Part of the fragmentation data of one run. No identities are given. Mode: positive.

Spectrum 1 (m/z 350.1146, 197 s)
96.9559;12
98.0474;10
99.0303;9
105.0240;8
113.0231;10
114.0260;87
115.0280;12
116.0235;13
128.0480;8
142.0247;13
149.0585;12
150.0675;11
150.8869;10
160.0332;100
161.0362;11
189.0145;14
190.9463;9
191.0786;13
219.0689;9
261.1624;9
269.9116;9
298.1351;9

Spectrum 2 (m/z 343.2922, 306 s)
103.0407;8
109.0906;7
110.0937;10
112.0654;10
133.0953;8
133.9982;8
151.9950;8
178.0170;11
183.1676;6
185.0396;6
191.1246;10
206.1794;9
231.1109;6
240.2262;100
241.0618;8
241.2296;19
241.2563;4
242.2458;6
265.1964;8
284.2346;9
303.1429;7
309.1078;9

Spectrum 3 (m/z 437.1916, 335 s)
93.0590;9
119.0728;12
145.0495;7
162.9858;9
192.1403;7
212.9741;10
215.0097;10
248.8713;7
256.9899;8
261.0370;7
274.7964;10
277.2105;8
295.8842;7
303.1224;7
310.7634;9
327.2363;9
365.2891;13
371.0142;7
383.9561;9
406.0068;12
431.4930;11
437.1911;100

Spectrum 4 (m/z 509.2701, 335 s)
133.0862;14
147.1086;8
161.0828;8
163.0645;7
166.0558;7
167.0282;8
167.9364;9
223.1688;7
225.0855;7
227.1211;7
235.1845;10
297.9565;8
298.8253;7
303.9224;9
347.2154;8
370.8534;7
372.0257;8
403.2517;7
404.1984;7
438.1085;8
468.9942;9
509.2730;100

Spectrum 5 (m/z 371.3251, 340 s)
56.0244;9
95.0683;8
109.0534;8
113.0169;11
125.0890;14
154.8690;11
163.1052;8
164.0613;14
168.0241;10
179.0613;7
211.1984;12
243.8419;8
251.9228;9
265.1416;10
266.8116;7
268.0208;10
268.2600;100
268.9785;10
270.2646;10
270.7975;8
310.8233;7
338.3439;8

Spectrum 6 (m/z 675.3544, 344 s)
96.9108;14
98.9055;15
137.1230;15
173.1282;16
177.0079;16
190.0680;18
227.1209;14
231.0413;16
237.2160;14
265.0672;15
301.1215;17
335.0676;19
370.0763;20
372.1902;14
385.1290;14
412.7352;14
436.7859;16
463.0819;14
513.3007;30
657.2438;15
673.3794;16
675.3604;100

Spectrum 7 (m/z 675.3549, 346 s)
146.0472;20
209.1042;14
214.9863;14
258.8191;12
309.1989;12
310.7533;15
311.2612;12
312.9293;16
338.1096;12
347.0872;16
365.1143;17
398.2852;16
422.6729;18
424.6860;13
447.2343;12
456.7899;14
474.7302;14
485.7733;16
504.9339;19
514.2947;18
615.0250;12
675.3573;100

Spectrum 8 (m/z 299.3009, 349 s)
85.0843;10
98.0434;8
105.0505;7
133.0403;6
143.0689;5
147.1037;6
148.0795;6
151.1018;6
167.0666;9
177.8156;5
191.9584;11
193.0782;5
201.1580;7
209.1444;5
242.0413;6
264.0808;8
266.9930;8
274.7699;7
282.2744;100
283.2763;16
283.3372;11
284.2738;8

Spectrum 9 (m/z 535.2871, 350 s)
147.1086;9
185.0776;9
186.9104;12
250.1178;9
278.2076;11
302.2335;11
316.8165;12
318.8614;10
321.1052;10
326.8048;11
330.1413;12
344.1381;11
351.1520;13
360.2119;10
388.9815;10
390.9521;9
392.8608;10
409.9537;10
423.3434;10
477.0458;10
480.0812;11
535.2866;100

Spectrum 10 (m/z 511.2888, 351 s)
80.9436;12
83.0717;15
93.0570;15
120.0924;15
121.0879;12
126.0892;11
147.1088;12
162.1012;12
163.0974;11
172.1071;11
185.1266;25
189.1183;13
242.1929;12
259.2019;16
259.2607;15
299.2987;11
301.1700;12
370.1225;12
425.0384;13
477.1978;15
509.2388;12
511.2857;100

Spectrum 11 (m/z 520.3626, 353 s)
91.0391;10
97.0558;15
131.0757;13
133.0955;10
144.0940;13
147.1088;13
149.0853;10
161.1208;10
178.0333;12
184.0649;22
196.1179;11
214.0345;12
230.0095;10
236.1425;29
261.0244;10
329.1885;10
337.0799;13
360.2990;10
377.1855;11
402.2179;18
412.2596;13
520.3634;100

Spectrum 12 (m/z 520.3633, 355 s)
80.9329;14
95.0701;12
104.0928;27
124.9911;11
129.0645;12
131.0392;11
135.1029;12
142.0293;12
168.8470;11
255.1099;12
261.1494;11
312.7535;11
329.1629;10
359.1375;11
359.3296;12
440.2247;10
443.1119;13
460.8648;11
483.1568;11
513.4476;11
518.7675;16
520.3620;100

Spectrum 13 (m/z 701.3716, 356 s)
85.0551;10
91.0219;12
125.0245;9
135.1053;9
161.0879;9
166.9845;9
189.1567;9
230.1722;11
263.1644;12
263.2386;10
264.2329;9
269.2239;11
278.1414;9
278.1680;9
287.2310;10
341.1541;10
383.7926;9
385.1997;11
406.7002;10
483.6946;9
539.3347;9
701.3735;100

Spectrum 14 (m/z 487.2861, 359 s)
95.0751;7
123.0714;7
172.0601;6
185.0343;7
197.1099;10
198.0153;6
203.1308;6
205.0310;7
253.9363;7
260.8281;8
278.8644;8
289.0644;10
297.0067;8
307.0214;7
312.9151;10
346.1212;7
355.2263;7
371.2131;7
414.1825;11
438.6660;7
445.2269;8
487.2843;100

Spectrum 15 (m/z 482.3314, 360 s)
85.0899;12
86.0886;11
95.0742;26
109.0891;22
110.9675;13
111.1079;11
123.1021;13
124.0682;13
137.1205;11
151.1189;11
184.0669;14
193.1837;27
211.1981;90
212.2022;26
229.2164;13
230.2186;11
285.2375;100
286.2469;26
359.2693;14
385.8865;11
397.1316;11
406.1710;12

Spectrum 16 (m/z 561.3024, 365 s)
104.0949;10
142.0695;12
163.0694;9
242.2750;11
247.0836;8
293.1274;10
299.2547;9
315.1519;10
316.8198;9
332.1520;10
357.0081;8
359.0354;11
399.2495;17
409.0764;8
431.0467;10
432.2651;8
450.9917;8
479.0534;10
487.0662;8
502.1723;10
505.1032;12
561.3016;100

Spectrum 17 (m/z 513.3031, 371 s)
98.9729;16
109.0533;11
121.0880;12
124.9866;14
125.9554;11
132.0927;12
191.9887;11
192.1072;11
198.9396;14
211.1416;13
250.9454;11
275.0534;12
286.9189;11
301.1356;11
309.1570;13
326.9954;14
426.0144;12
456.6709;11
463.1764;12
468.0578;13
510.3847;12
513.3013;100

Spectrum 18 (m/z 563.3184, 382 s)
82.9323;7
104.0940;36
105.0983;5
132.0922;10
137.1021;6
143.0761;5
171.1045;7
200.9974;6
201.0255;6
249.1505;6
255.0528;6
257.1110;5
259.0719;5
299.1553;6
319.1810;6
319.2272;7
359.8800;6
476.0218;6
560.0951;5
561.1259;6
561.4083;8
563.3181;100

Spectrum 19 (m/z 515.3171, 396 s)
80.9363;8
108.9888;6
121.0506;6
143.0189;7
150.9380;6
165.0887;6
168.0314;8
185.0307;8
211.0229;6
219.0479;8
237.0261;6
240.2259;8
270.3097;7
275.2542;6
329.1986;8
334.0240;7
343.1884;13
371.1571;10
412.0932;8
459.1247;7
494.1151;7
515.3174;100

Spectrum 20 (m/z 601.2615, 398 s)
80.9292;7
125.9195;8
126.9635;8
135.0981;7
162.0402;7
197.0735;9
270.9831;8
286.3027;7
300.9041;8
301.1391;62
302.1500;9
314.3300;7
321.1980;26
329.1841;8
367.7661;7
368.9451;8
393.2268;7
403.2552;7
419.1976;9
515.3541;8
599.2358;8
601.2601;100

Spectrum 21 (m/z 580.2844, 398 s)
115.0264;16
116.0291;8
148.1713;9
156.0959;8
171.0028;8
184.0727;9
207.9844;8
212.9825;8
230.9947;12
240.2321;8
246.0877;9
248.9972;9
281.1374;12
285.1233;9
301.1374;81
302.1447;35
313.2842;9
325.0388;8
343.1830;9
353.2628;100
354.2669;31
395.2656;11

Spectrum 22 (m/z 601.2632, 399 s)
156.0908;11
183.9730;12
201.0254;14
203.1647;13
208.1164;12
269.1802;14
270.9803;22
271.9793;13
279.1599;11
301.1384;100
301.1802;12
302.1422;37
321.1937;27
322.2066;18
332.1666;12
334.8930;13
343.1826;21
345.1971;11
362.7098;15
474.3748;15
504.9112;13
601.2615;60

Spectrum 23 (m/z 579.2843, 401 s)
72.8868;12
80.9346;11
120.0575;14
130.0404;14
149.0050;15
156.0909;12
174.1043;15
176.0484;15
182.9256;11
186.9103;11
232.1275;12
250.2844;11
258.2213;12
301.1358;100
302.1396;30
303.1499;13
303.2157;12
332.9788;12
336.2478;13
353.2654;22
354.2641;11
545.3830;12

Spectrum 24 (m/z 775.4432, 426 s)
152.0171;10
159.0039;14
167.1257;12
168.0341;11
184.0674;12
246.8650;10
289.1319;12
303.8044;9
313.1797;34
314.1790;14
337.0976;10
354.1967;11
356.1373;12
377.2274;9
387.3325;9
399.2153;100
400.2163;32
401.2222;17
549.9791;14
562.6050;18
637.0646;10
747.1686;10

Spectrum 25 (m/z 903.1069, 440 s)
150.9991;11
256.8272;13
261.1557;10
266.1718;11
307.2095;10
312.7498;11
320.9626;15
341.2529;10
369.7785;10
460.0499;43
460.5275;13
461.0534;12
462.0452;100
463.0471;22
463.3217;10
464.0405;71
465.0478;29
466.0415;43
604.5496;11
692.9828;10
710.9259;14
729.3024;10

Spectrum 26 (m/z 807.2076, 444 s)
115.0165;4
138.9075;4
168.0258;6
170.0712;4
285.1339;4
310.1541;5
310.1996;4
337.1017;4
368.1301;15
369.1395;5
370.1276;6
403.1162;4
403.7950;4
404.1062;100
405.1075;24
406.1029;87
407.1016;10
408.1021;19
408.1608;4
697.1394;4
777.2203;4
793.6043;4

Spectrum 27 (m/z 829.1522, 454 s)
75.8981;4
149.0683;5
194.0160;4
196.8758;4
209.1274;4
233.0737;4
306.3603;4
378.2130;5
399.7985;4
424.0732;49
425.0738;21
426.0710;100
426.1351;6
427.0733;21
428.0670;60
429.0647;10
430.0616;11
444.6697;5
525.1669;5
550.6420;4
565.2446;4
639.2327;4

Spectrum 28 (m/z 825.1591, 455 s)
138.8955;11
184.9993;11
195.0169;12
216.8326;11
227.1362;12
273.0823;14
292.8489;12
298.1489;12
332.1490;12
394.3282;11
423.7406;16
424.0740;100
425.0796;15
426.0689;65
427.0685;21
427.3451;11
428.0704;30
446.7639;14
470.8146;11
473.2980;11
491.3891;12
574.6362;13

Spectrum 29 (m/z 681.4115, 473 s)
125.0489;12
139.0597;11
151.1018;14
171.1096;13
248.9935;12
253.1451;12
264.1584;12
284.2850;13
299.1518;12
327.1175;13
366.8141;13
398.0869;14
527.3138;54
528.3112;20
589.3445;13
603.3787;18
605.3840;12
619.4747;12
621.3882;22
636.7066;12
643.4558;15
681.4117;100

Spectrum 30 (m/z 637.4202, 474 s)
165.0837;12
186.9919;11
251.0555;9
277.1310;11
283.1566;11
295.1618;22
297.1574;9
309.1797;13
320.2437;9
337.1061;9
347.2242;9
357.1623;9
412.2591;10
458.3035;9
489.0075;9
490.8203;10
515.0703;11
532.4344;11
547.3658;16
577.6129;9
605.3955;9
637.4202;100

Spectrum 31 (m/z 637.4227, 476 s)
164.9177;9
169.0924;9
184.0647;9
185.0798;8
227.1329;7
237.0446;10
271.0294;10
276.8332;10
288.9427;8
302.8661;7
321.2582;10
337.0976;8
360.2192;8
380.9740;8
432.6910;8
435.1631;10
518.1425;8
542.4807;9
545.3651;8
547.2878;7
563.6145;10
637.4220;100

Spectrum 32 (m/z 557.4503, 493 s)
137.0464;13
153.0805;13
189.1568;16
196.8573;13
209.1217;11
215.1177;11
221.1039;11
255.0498;11
287.1482;15
295.0814;11
301.2075;100
302.2079;34
347.2471;12
355.0508;12
356.0853;13
360.0274;14
426.6797;11
428.2168;12
441.2183;13
497.2852;37
498.2795;21
503.3633;11

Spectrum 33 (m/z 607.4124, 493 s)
120.0446;12
139.0177;12
185.1048;11
228.0780;10
258.1506;9
315.2231;12
321.1839;10
376.2363;10
461.1725;9
482.1877;9
497.2762;10
501.3272;16
508.5859;10
515.3525;23
516.3486;10
548.6195;9
550.6114;9
563.3700;10
582.1899;9
587.4490;10
589.4055;12
607.4119;100

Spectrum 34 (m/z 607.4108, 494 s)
97.0576;6
204.9965;5
254.0725;5
260.1254;5
261.1781;7
265.2450;5
297.2293;5
323.0279;6
323.3066;6
339.2837;6
340.2510;6
432.6992;6
442.1575;5
444.2500;6
467.7435;6
515.3517;6
517.3599;7
536.2527;5
559.4503;7
583.1625;5
589.3958;5
607.4095;100

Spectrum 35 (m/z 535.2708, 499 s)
93.0572;6
121.0224;5
121.0924;5
185.9415;5
254.8172;7
282.2726;9
297.1133;6
310.3048;5
409.2460;6
433.2004;12
435.2499;9
447.2166;11
447.2768;6
448.2146;6
463.2899;6
477.2380;6
492.9636;6
506.2335;9
507.2754;12
517.2594;6
533.2582;14
535.2714;100

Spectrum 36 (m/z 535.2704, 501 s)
95.0721;10
98.9036;15
125.0066;14
133.0748;15
138.8923;10
151.0798;12
175.0273;12
183.1624;10
262.1784;10
278.9343;10
306.1200;10
335.3081;11
389.2050;10
393.2194;10
407.9397;11
447.2160;20
451.2791;12
462.2314;12
463.2834;14
506.2246;14
507.2765;17
535.2688;100

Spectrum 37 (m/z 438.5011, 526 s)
82.9341;10
105.0567;14
107.9537;10
112.9851;12
118.0663;15
123.0297;10
123.1091;9
132.9786;8
140.0533;8
140.8898;13
214.2438;15
217.1870;8
226.8967;9
242.2784;13
251.1283;9
256.8212;8
261.2043;8
357.9446;12
370.8460;11
394.1823;9
436.7784;11
438.5037;100

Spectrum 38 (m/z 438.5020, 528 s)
85.0864;7
143.0336;6
165.0100;5
182.1418;6
184.8800;8
186.2048;5
199.0409;7
203.1086;7
209.0845;6
214.2412;7
229.0791;6
233.1438;5
242.2825;11
249.2388;6
257.2135;7
270.1015;6
270.3237;6
337.1751;6
347.0953;6
392.1173;6
431.2296;6
438.5009;100

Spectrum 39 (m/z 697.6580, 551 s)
103.0349;13
133.0796;12
146.0450;10
162.0382;11
180.0630;10
185.8820;10
245.1475;13
249.1132;12
287.0912;12
331.2152;11
336.1501;11
337.1093;11
360.3216;100
360.8730;11
361.3206;48
362.3262;13
363.7412;10
381.3280;10
398.3216;12
454.7917;11
531.0145;10
555.3264;10

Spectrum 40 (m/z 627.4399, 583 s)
88.0311;8
136.8185;10
151.9905;8
169.0410;9
200.8752;10
202.2312;8
219.2104;8
222.9643;8
230.1333;9
233.0132;8
235.1971;8
256.8066;14
309.2182;11
340.9012;9
341.2063;100
341.2559;10
342.2083;17
343.2088;10
366.3162;8
431.3899;9
460.1958;9
485.4193;8

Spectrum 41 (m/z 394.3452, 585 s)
82.9287;5
106.0576;5
134.0847;26
134.1112;5
134.9944;4
148.9858;5
149.0416;4
162.0431;6
163.0849;5
184.8768;4
188.0947;5
192.2176;4
237.1123;4
249.1492;4
251.1588;8
276.1923;4
284.1278;5
319.9097;5
322.2483;8
323.2564;7
382.4154;6
394.3430;100

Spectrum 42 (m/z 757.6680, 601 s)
101.0508;33
198.8503;31
256.8173;51
287.2563;38
290.1578;33
370.7415;44
372.7380;57
374.7323;59
407.0617;36
430.6989;40
432.6938;99
434.6879;67
436.6907;82
471.3416;39
486.6574;70
488.6565;100
492.6515;83
544.6198;46
546.6180;40
548.6135;40
583.3807;38
711.1556;37

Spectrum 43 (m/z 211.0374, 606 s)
83.0483;12
90.0195;11
104.0383;11
107.0509;12
109.0576;15
111.0431;15
111.0787;13
120.0752;18
131.0521;26
146.0741;37
147.0738;13
148.1765;9
150.0565;100
151.0618;14
171.0735;14
173.0867;24
174.1057;11
183.0470;15
193.0648;11
196.0818;11
205.0795;11
209.1333;12

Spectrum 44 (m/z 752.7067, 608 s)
177.1089;18
219.0516;16
254.8189;30
285.2686;15
337.4161;16
367.1425;16
371.7696;15
374.7336;33
376.7329;22
379.1768;15
383.8244;15
428.6960;35
429.7462;19
430.6947;47
432.6907;100
434.6925;60
455.2541;15
483.6962;29
485.6909;31
486.6610;34
487.6837;36
488.6597;43

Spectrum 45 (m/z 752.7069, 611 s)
117.0810;17
196.8575;16
225.0973;14
254.8192;14
312.2720;20
341.7948;15
372.7323;29
374.7278;14
376.7367;16
388.8246;14
427.7370;36
428.6952;18
430.6964;62
432.6870;100
434.6909;40
485.7031;25
486.6576;17
486.7288;13
488.6580;36
490.6553;31
538.7007;14
547.1207;14

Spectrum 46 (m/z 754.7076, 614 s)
110.0333;16
168.0703;15
198.8556;16
254.8211;19
256.8209;17
339.2399;15
370.7344;19
372.7292;20
373.2305;19
374.7337;18
382.9645;17
428.7006;28
430.6932;100
432.6921;90
434.6885;49
486.6623;41
487.6896;16
488.6536;63
489.6866;29
490.6588;34
544.6238;16
751.4761;17

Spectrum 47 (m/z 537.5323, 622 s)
107.0612;20
149.0356;37
167.0455;27
167.0824;18
183.1062;21
204.9600;19
225.0411;35
264.1008;19
281.0489;43
282.2734;100
283.0602;18
299.0578;51
299.2991;44
301.0546;29
326.9628;20
341.0077;28
344.9726;34
345.9806;20
357.0240;20
359.0241;22
417.0364;31
505.1090;23

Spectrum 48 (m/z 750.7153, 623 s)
181.0885;16
189.0615;13
198.8645;13
254.8177;24
324.1091;14
369.7773;14
370.7441;20
371.7791;25
372.7385;49
374.7338;28
376.7355;27
396.8874;13
425.7401;22
427.7379;22
428.7027;18
430.6963;100
432.6892;48
434.6998;18
445.7237;12
483.6930;17
486.6583;13
488.6538;32

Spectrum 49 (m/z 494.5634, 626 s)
80.9382;12
103.9935;13
140.8966;10
147.0458;9
148.0214;9
149.0705;9
162.8943;10
176.1441;13
215.9901;13
238.1478;12
242.2825;10
255.0494;11
256.8176;10
260.8043;10
261.0593;11
295.1458;10
365.1672;18
371.1671;11
492.4024;10
492.4421;10
492.5215;13
494.5626;100

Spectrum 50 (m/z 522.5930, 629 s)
80.9363;14
113.1181;15
124.0724;14
127.8588;14
157.0758;13
170.0164;14
177.1480;13
228.9249;15
233.0247;14
234.0241;14
240.9968;13
263.1511;13
268.3197;13
271.2780;12
273.0325;12
274.0155;13
298.3509;14
338.1676;13
339.1700;12
347.2238;14
422.2107;13
522.5942;100

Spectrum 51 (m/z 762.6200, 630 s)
196.8603;47
254.8197;18
256.8152;31
260.8127;17
374.7341;44
387.8462;28
388.7129;27
427.2100;17
428.7022;23
430.6975;44
432.6885;100
434.6946;28
488.6555;23
490.6529;47
492.6553;46
545.6583;17
546.6130;26
548.6084;32
550.6122;50
552.5987;31
604.5696;23
606.5723;19

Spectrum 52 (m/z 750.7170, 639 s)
196.8547;23
209.1048;20
254.8164;39
256.8169;30
258.8120;35
315.1388;27
316.7766;19
369.7793;22
372.7354;20
374.7328;28
376.7323;34
425.7398;24
427.7375;20
428.6991;66
429.7368;24
430.6938;68
432.6925;100
481.6994;19
485.6975;36
486.6581;37
488.6576;43
510.5622;25

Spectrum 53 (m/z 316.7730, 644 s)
80.9341;100
83.0555;65
105.0180;66
126.0760;61
136.0753;81
140.8946;81
159.0432;86
163.1053;63
168.0448;57
194.0466;52
213.1083;66
220.9030;63
223.9598;66
229.1902;54
237.1124;52
238.1268;67
256.1091;72
257.1232;58
259.0850;78
273.1345;62
278.1318;71
315.1630;82

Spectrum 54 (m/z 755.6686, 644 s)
170.9877;15
200.8567;14
209.0039;14
254.8206;19
256.8177;28
290.8657;16
312.7799;17
372.7384;22
374.7336;20
376.7245;18
428.6949;28
430.6989;37
432.6917;70
434.6881;56
436.6838;22
440.9095;15
485.6933;17
486.6577;37
487.7019;20
488.6552;100
546.6048;19
552.0193;15

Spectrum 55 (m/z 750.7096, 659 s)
168.0317;16
254.8203;39
256.8145;25
276.0236;15
314.7765;18
372.7328;44
374.7299;43
376.7251;30
425.7343;30
427.7333;46
428.6987;85
430.6995;100
432.6901;83
434.6885;28
434.7173;15
478.7494;16
480.7379;21
482.7330;28
483.7039;20
485.6950;20
486.6537;36
488.6562;29

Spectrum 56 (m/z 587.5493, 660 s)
82.9306;10
111.0075;13
124.0817;11
138.8983;9
162.9911;10
176.1974;10
187.1473;11
196.8578;11
198.8503;15
203.0916;12
236.9749;12
239.9772;9
245.8671;10
283.1338;10
314.7788;9
379.1071;11
459.3292;11
460.3223;18
463.8492;13
485.5421;10
519.2531;9
587.5453;100

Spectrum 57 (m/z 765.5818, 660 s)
96.9130;20
101.0568;20
196.8600;29
254.8181;28
256.8144;100
312.7717;20
316.7696;26
370.7367;25
372.7340;33
376.7383;26
430.6962;32
432.6924;25
434.6920;38
486.6523;34
490.6544;36
492.6539;25
548.6110;58
550.6105;48
552.6014;63
604.5677;30
606.5715;55
608.5674;25

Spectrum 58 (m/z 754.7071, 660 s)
211.9227;12
254.8182;20
256.8178;18
258.8108;13
372.7283;18
374.7348;30
378.7303;14
429.7315;18
430.6964;36
432.6914;63
434.6857;34
483.7034;24
485.7001;14
485.7699;15
486.6546;17
486.7369;13
488.6528;100
490.6513;55
492.6505;24
544.6178;22
546.6219;19
695.9756;12

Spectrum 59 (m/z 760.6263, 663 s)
101.0591;28
129.0375;22
196.8553;25
198.8604;34
254.8195;63
256.8145;56
273.1021;24
314.7738;29
370.7379;28
372.7369;46
376.7277;23
428.6962;35
430.6946;93
432.6920;48
434.6862;27
486.6592;31
488.6562;100
490.6530;72
546.6093;55
548.6123;65
550.6143;48
604.5802;25

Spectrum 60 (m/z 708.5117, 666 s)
98.9096;12
205.0422;11
256.8179;24
258.8576;11
314.7750;12
335.8363;12
343.2465;12
432.3938;11
495.2630;43
496.2636;24
511.0049;13
551.3260;89
552.3320;27
607.3923;100
608.1724;13
608.3946;27
609.3923;15
663.4554;55
664.4500;37
665.4528;17
705.4749;13
706.5342;13

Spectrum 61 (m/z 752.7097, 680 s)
196.8555;23
211.0440;14
254.8243;21
256.8136;22
260.8033;16
316.7726;18
372.7357;25
374.7383;46
424.8471;15
425.7443;14
428.7013;23
430.2481;15
430.6930;100
432.6909;91
434.6906;24
436.6900;19
483.6951;25
485.6931;16
486.6649;46
488.6571;42
490.6536;37
541.6588;23

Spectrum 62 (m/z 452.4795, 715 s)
80.9329;11
88.0608;11
102.0764;12
116.0979;11
130.0874;9
131.0734;11
162.9985;10
167.0565;10
173.1729;9
175.1589;9
191.0177;9
200.1612;11
200.1913;15
242.2773;9
256.2581;9
257.2545;10
258.1544;11
291.2385;9
325.8246;9
422.4810;12
442.4423;9
452.4842;100

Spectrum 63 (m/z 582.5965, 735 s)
80.9351;16
90.9615;16
91.9711;18
138.8961;32
147.0054;16
148.9352;18
161.0050;17
176.0578;18
196.8623;17
230.0787;16
258.8112;16
264.0914;17
271.2791;16
281.2894;20
282.2763;100
283.2780;22
299.2988;57
300.3046;26
310.3194;18
389.2140;18
443.1462;20
538.5386;16

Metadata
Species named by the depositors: Porites
Mass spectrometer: maXis
Method: maXis QTOF
Study: Coral Interface Metabolomics
Keywords: Coral
